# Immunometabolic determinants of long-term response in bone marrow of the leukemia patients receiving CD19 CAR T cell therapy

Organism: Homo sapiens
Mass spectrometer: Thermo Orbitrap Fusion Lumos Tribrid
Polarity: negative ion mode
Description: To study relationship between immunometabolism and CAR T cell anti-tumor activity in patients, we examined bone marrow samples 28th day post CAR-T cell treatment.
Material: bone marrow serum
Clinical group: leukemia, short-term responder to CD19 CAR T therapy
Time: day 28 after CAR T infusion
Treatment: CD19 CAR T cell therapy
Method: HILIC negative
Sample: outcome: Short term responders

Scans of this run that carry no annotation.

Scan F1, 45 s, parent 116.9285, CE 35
100.9254 (999), 73.0291 (22), 71.0499 (23), 59.0134 (238)

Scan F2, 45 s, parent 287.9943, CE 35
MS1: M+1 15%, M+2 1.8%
203.9723 (32), 143.9514 (35), 59.0134 (999)

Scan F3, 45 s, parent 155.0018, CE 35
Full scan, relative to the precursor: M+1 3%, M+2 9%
59.0134 (999)

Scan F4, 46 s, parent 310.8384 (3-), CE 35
310.8379 (999), 292.8272 (66), 266.8476 (723), 186.9216 (101), 184.9237 (99), 184.0193 (150), 183.0115 (456), 158.9268 (52), 156.9289 (49), 80.9164 (172), 78.9185 (161)

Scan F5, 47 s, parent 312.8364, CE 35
268.8454 (50), 199.1694 (40), 186.9215 (112), 186.0149 (29), 185.0226 (41), 185.0072 (149), 184.0147 (197), 183.0114 (241), 158.9268 (91), 91.0217 (37), 80.9164 (999), 79.9569 (40), 59.0134 (60)

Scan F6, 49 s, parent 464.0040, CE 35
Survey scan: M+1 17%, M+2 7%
384.0461 (276), 321.0874 (38), 320.0842 (999), 306.0641 (26), 305.0609 (719), 288.0582 (140), 285.0547 (47), 277.0659 (23), 268.0520 (34), 183.0369 (81), 182.0291 (27)

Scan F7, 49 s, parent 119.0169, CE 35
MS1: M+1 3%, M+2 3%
59.0134 (999)

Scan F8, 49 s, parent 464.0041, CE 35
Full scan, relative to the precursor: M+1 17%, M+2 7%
385.0499 (280), 384.0470 (38), 322.0904 (20), 321.0882 (999), 320.0851 (265), 306.0648 (667), 305.0615 (222), 289.0621 (124), 288.0583 (53), 286.0581 (46), 269.0550 (28), 184.0403 (36), 183.0368 (45), 182.0291 (23), 96.9596 (75)

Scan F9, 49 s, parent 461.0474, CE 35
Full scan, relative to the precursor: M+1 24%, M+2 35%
461.0458 (200), 382.0919 (47), 381.0886 (999), 363.0782 (89), 353.0938 (81), 345.1120 (55), 247.0522 (22), 227.0705 (44), 225.0549 (125), 209.0600 (31), 201.0549 (42), 199.0393 (55), 197.0600 (60), 191.0261 (23), 175.0393 (24), 174.0315 (65), 173.0238 (25), 171.0446 (28), 159.0445 (29), 153.0107 (66), 133.0289 (41), 79.9569 (72)

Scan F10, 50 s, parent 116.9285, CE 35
116.9279 (555), 99.9253 (999)

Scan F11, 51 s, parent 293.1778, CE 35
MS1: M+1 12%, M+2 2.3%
293.1781 (145), 236.1046 (82), 221.1538 (164), 220.1460 (98), 193.1590 (50), 192.1148 (35), 136.0887 (39), 96.9596 (999), 79.9569 (21), 71.0134 (30)

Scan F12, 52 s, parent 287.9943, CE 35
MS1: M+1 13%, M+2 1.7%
143.9514 (34), 59.0134 (999)

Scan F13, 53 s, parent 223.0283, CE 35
223.0281 (413), 206.9967 (31), 161.0969 (25), 150.9886 (23), 149.0092 (303), 143.0498 (189), 96.9597 (78), 93.0010 (369), 79.9570 (29), 74.9904 (999), 59.9669 (61), 59.0135 (158)

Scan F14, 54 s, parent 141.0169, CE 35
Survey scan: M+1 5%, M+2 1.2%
59.0134 (999)

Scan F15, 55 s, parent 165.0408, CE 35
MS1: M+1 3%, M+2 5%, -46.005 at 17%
165.0402 (106), 149.0089 (979), 121.0290 (52), 93.0008 (409), 92.0262 (24), 91.0216 (235), 74.9903 (999), 73.0111 (28), 59.9669 (64)

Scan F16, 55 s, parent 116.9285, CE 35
116.9280 (564), 99.9253 (999)

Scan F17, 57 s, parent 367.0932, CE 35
340.1001 (28), 97.9590 (36), 96.9596 (999)

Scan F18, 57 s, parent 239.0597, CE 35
224.0282 (810), 223.0278 (57), 207.9964 (33), 150.0087 (103), 149.0091 (92), 94.0042 (23), 94.0005 (89), 93.0009 (270), 92.0250 (108), 92.0212 (217), 91.0217 (630), 75.9938 (75), 75.9899 (319), 74.9904 (999), 59.9669 (46)

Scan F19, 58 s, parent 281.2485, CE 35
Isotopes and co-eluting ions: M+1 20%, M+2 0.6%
281.2842 (6), 281.2771 (5), 281.2481 (999), 281.2114 (8)

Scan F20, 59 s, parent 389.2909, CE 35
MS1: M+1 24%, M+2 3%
59.0134 (999)

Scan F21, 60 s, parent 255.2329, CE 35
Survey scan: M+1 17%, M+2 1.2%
255.2326 (999), 178.2973 (15)

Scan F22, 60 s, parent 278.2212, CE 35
245.2134 (999), 81.9384 (954), 72.0597 (815), 54.9633 (800)

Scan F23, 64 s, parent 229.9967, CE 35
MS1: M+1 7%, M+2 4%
229.9957 (328), 209.9896 (83), 178.9913 (54), 178.0176 (58), 162.0228 (194), 161.9886 (170), 161.0150 (999), 147.0194 (122), 141.0088 (138), 135.0119 (23), 115.0296 (187), 114.0217 (107), 113.0140 (25), 87.0110 (21)

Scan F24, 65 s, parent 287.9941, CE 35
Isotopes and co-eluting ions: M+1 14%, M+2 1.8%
60.0168 (132), 59.0134 (999)

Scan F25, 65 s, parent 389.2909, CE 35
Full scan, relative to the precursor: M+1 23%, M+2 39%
59.0134 (999)

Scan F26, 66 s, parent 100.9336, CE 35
100.9331 (115), 83.9304 (73), 60.0168 (58), 59.0134 (999)

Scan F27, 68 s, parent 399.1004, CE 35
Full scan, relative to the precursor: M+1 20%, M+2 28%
338.1030 (52), 337.0995 (999), 184.0525 (43), 183.0324 (31), 182.0290 (36), 171.0446 (43), 96.9596 (71)

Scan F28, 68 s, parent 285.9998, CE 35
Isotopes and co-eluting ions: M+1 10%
201.9783 (23), 141.9570 (20), 59.0134 (999)

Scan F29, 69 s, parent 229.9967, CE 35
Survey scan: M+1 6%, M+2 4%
229.9957 (323), 209.9897 (68), 178.9915 (43), 178.0176 (32), 162.0227 (174), 161.9887 (198), 161.0150 (999), 158.8951 (20), 150.0555 (57), 147.0193 (124), 141.0088 (105), 135.0119 (23), 115.0296 (220), 114.0218 (122), 97.9945 (20), 87.0109 (23), 68.9955 (21), 59.0134 (53)

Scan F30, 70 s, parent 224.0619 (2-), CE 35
351.1623 (90), 224.0609 (648), 96.9596 (999), 79.9569 (26)

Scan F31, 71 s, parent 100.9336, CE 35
100.9331 (102), 83.9304 (72), 60.0168 (55), 59.0134 (999)

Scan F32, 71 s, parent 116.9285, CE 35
116.9280 (570), 100.9254 (42), 99.9253 (999), 59.0134 (33)

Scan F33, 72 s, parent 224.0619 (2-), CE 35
352.1658 (23), 351.1624 (83), 224.0610 (528), 98.9554 (41), 96.9596 (999), 79.9569 (26)

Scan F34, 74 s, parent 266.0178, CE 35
151.0394 (53), 136.0160 (37), 124.0160 (27), 123.0082 (285), 122.0242 (155), 96.9596 (124), 95.0134 (45), 82.0294 (24), 79.9569 (999), 71.0134 (28), 59.0135 (21)

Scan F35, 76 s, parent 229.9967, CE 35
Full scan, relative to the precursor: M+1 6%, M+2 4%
229.9957 (289), 209.9907 (52), 178.9913 (65), 178.0181 (45), 162.0227 (192), 161.9885 (173), 161.0150 (999), 150.0556 (120), 147.0195 (129), 141.0088 (113), 115.0295 (164), 114.0217 (122), 106.8802 (35), 96.9598 (67), 79.9570 (66), 59.0135 (119)

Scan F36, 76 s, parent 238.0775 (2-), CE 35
379.1936 (27), 238.0766 (477), 96.9596 (999)

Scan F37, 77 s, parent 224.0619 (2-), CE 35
352.1656 (20), 351.1624 (93), 224.0610 (632), 96.9596 (999), 79.9569 (26)

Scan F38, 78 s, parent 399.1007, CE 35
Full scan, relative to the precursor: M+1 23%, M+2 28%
338.1025 (51), 337.0990 (999), 184.0522 (40), 171.0445 (42)

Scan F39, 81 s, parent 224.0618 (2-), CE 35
352.1660 (22), 351.1625 (81), 224.0611 (546), 98.9554 (39), 96.9596 (999), 79.9570 (25)

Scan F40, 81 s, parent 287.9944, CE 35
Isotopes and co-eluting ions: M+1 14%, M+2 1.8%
143.9514 (33), 59.0134 (999)

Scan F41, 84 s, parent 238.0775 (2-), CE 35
379.1937 (27), 238.0766 (462), 96.9596 (999)

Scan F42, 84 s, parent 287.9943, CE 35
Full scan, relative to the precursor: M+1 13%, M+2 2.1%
61.9879 (27), 60.0168 (120), 59.0134 (999)

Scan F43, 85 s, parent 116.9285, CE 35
116.9280 (579), 99.9253 (999)

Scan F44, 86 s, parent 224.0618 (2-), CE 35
352.1660 (23), 351.1625 (104), 224.0611 (629), 96.9596 (999), 79.9570 (24)

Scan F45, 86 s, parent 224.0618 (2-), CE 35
352.1659 (23), 351.1626 (91), 224.0611 (540), 98.9554 (43), 96.9596 (999), 79.9570 (25)

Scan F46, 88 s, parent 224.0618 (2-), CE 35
352.1657 (52), 351.1624 (21), 225.5704 (54), 98.9637 (35), 98.9554 (162), 97.9590 (25), 96.9596 (999), 79.9569 (29)

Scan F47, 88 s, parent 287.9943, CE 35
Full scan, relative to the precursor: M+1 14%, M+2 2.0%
203.9723 (28), 143.9514 (34), 59.0134 (999)

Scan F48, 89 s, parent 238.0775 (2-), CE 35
238.0772 (432), 96.9597 (999)

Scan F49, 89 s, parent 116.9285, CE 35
116.9280 (600), 99.9253 (999), 59.0134 (22)

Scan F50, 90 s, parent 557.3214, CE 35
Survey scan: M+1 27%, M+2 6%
255.2320 (40), 61.9879 (999)

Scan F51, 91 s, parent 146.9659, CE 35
61.9879 (999)

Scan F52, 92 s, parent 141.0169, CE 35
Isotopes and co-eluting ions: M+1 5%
59.0134 (999)

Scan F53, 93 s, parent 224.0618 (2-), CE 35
352.1660 (21), 351.1626 (97), 224.0611 (663), 96.9596 (999), 79.9570 (24)

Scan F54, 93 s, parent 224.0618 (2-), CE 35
352.1658 (22), 351.1625 (87), 224.0611 (545), 98.9554 (39), 96.9596 (999), 79.9569 (25)

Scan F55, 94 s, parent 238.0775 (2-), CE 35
379.1950 (23), 238.0772 (456), 96.9597 (999)

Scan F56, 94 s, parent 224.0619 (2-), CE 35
352.1667 (50), 225.5710 (62), 129.0556 (30), 98.9641 (28), 98.9557 (152), 97.9593 (22), 96.9599 (999), 79.9572 (22)

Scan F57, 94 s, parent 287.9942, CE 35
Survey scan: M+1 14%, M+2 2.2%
203.9723 (33), 143.9514 (37), 59.0134 (999)

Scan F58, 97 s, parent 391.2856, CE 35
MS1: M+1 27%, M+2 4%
391.2846 (999), 373.2740 (6)

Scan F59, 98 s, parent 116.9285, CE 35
116.9280 (579), 99.9253 (999)

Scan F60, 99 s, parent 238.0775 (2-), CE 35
379.1949 (24), 238.0772 (453), 96.9597 (999)
